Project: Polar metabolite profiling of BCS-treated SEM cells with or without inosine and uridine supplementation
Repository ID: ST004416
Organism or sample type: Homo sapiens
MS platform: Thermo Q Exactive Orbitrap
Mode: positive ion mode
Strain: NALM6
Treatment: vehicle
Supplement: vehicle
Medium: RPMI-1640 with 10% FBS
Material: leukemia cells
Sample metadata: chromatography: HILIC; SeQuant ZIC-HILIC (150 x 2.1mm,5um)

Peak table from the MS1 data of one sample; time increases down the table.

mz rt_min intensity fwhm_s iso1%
150.058 6.43 2.7e5 73 -
172.133 6.43 2.4e5 82 -
176.139 6.43 1.7e5 39 -
144.102 6.43 1.4e5 24 -
237.196 6.43 9.7e4 14 -
117.077 6.43 9.6e4 12 -
168.069 6.43 9.4e4 16 -
200.165 6.45 2.0e5 30 -
199.060 6.45 1.6e5 18 -
147.080 6.45 1.6e5 64 -
498.167 6.45 1.4e5 10 -
290.058 6.45 1.3e5 17 -
630.048 6.45 1.2e5 20 -
320.067 6.45 1.0e5 17 -
157.050 6.45 9.3e4 8 -
329.047 6.47 5.9e5 27 18
244.129 6.47 4.5e5 20 -
213.123 6.47 4.0e5 25 -
302.243 6.47 1.9e5 81 -
156.102 6.47 1.8e5 32 -
794.603 6.47 1.2e5 34 -
242.175 6.47 1.0e5 8 -
246.001 6.49 5.5e5 32 -
116.067 6.49 3.0e5 10 -
815.465 6.49 2.6e5 29 -
331.137 6.49 1.6e5 17 -
371.315 6.49 1.0e5 39 -
438.220 6.49 9.4e4 9 -
621.439 6.49 8.7e4 21 -
195.123 6.51 6.3e5 174 -
253.104 6.51 4.9e5 120 -
231.030 6.51 4.2e5 24 -
385.128 6.51 3.9e5 19 -
314.146 6.51 1.3e5 66 -
725.019 6.51 1.2e5 15 -
199.144 6.51 8.9e4 10 -
234.097 6.53 6.4e5 59 -
247.129 6.53 3.4e5 17 -
215.055 6.53 1.4e5 48 -
160.097 6.53 1.0e5 12 -
189.123 6.53 9.8e4 13 -
251.047 6.55 1.0e5 23 -
816.466 6.55 9.7e4 8 -
370.331 6.55 8.4e4 6 -
444.379 6.57 6.1e5 128 -
422.129 6.57 1.3e5 22 -
844.434 6.57 9.8e4 14 -
277.089 6.57 8.9e4 6 -
385.073 6.59 1.5e5 28 -
252.071 6.59 1.4e5 19 -
254.211 6.59 8.7e4 12 -
257.026 6.61 7.6e5 16 -
280.102 6.61 4.3e5 56 -
810.132 6.61 3.6e5 20 40
270.102 6.61 3.3e5 92 -
112.076 6.61 1.2e5 23 -
203.062 6.61 9.9e4 16 -
147.092 6.63 2.4e5 66 -
548.504 6.63 1.4e5 67 -
176.111 6.63 1.2e5 28 -
368.263 6.63 8.8e4 14 -
169.086 6.63 7.4e4 10 -
208.170 6.64 1.4e5 75 -
472.240 6.64 1.2e5 23 -
247.088 6.64 1.0e5 28 -
149.027 6.66 1.9e5 21 -
123.040 6.66 1.7e5 30 -
395.995 6.66 1.4e5 34 -
384.295 6.66 1.1e5 17 -
124.039 6.66 8.7e4 10 -
307.113 6.68 1.5e5 27 -
154.044 6.68 1.3e5 22 -
353.324 6.68 1.1e5 26 -
716.556 6.70 9.2e4 13 -
391.086 6.70 8.6e4 9 -
665.464 6.70 7.9e4 12 -
387.089 6.72 1.6e5 54 -
146.165 6.72 1.2e5 31 -
170.096 6.72 1.2e5 19 -
237.196 6.72 1.0e5 9 -
773.622 6.72 8.8e4 23 -
152.034 6.72 8.2e4 13 -
270.315 6.72 7.6e4 12 -
362.120 6.74 2.1e5 10 -
315.174 6.74 1.3e5 14 -
400.305 6.74 1.2e5 26 -
158.118 6.74 1.1e5 16 -
426.124 6.76 1.4e5 51 -
164.067 6.76 1.1e5 24 -
406.132 6.76 8.5e4 7 -
237.169 6.76 8.5e4 14 -
666.131 6.78 3.2e5 16 -
752.513 6.78 9.4e4 8 -
770.603 6.80 1.6e5 75 -
311.108 6.80 1.4e5 15 -
379.086 6.80 1.2e5 21 -
337.329 6.80 8.9e4 16 -
577.414 6.80 8.9e4 17 -
130.086 6.82 2.2e5 44 -
285.013 6.82 2.0e5 14 -
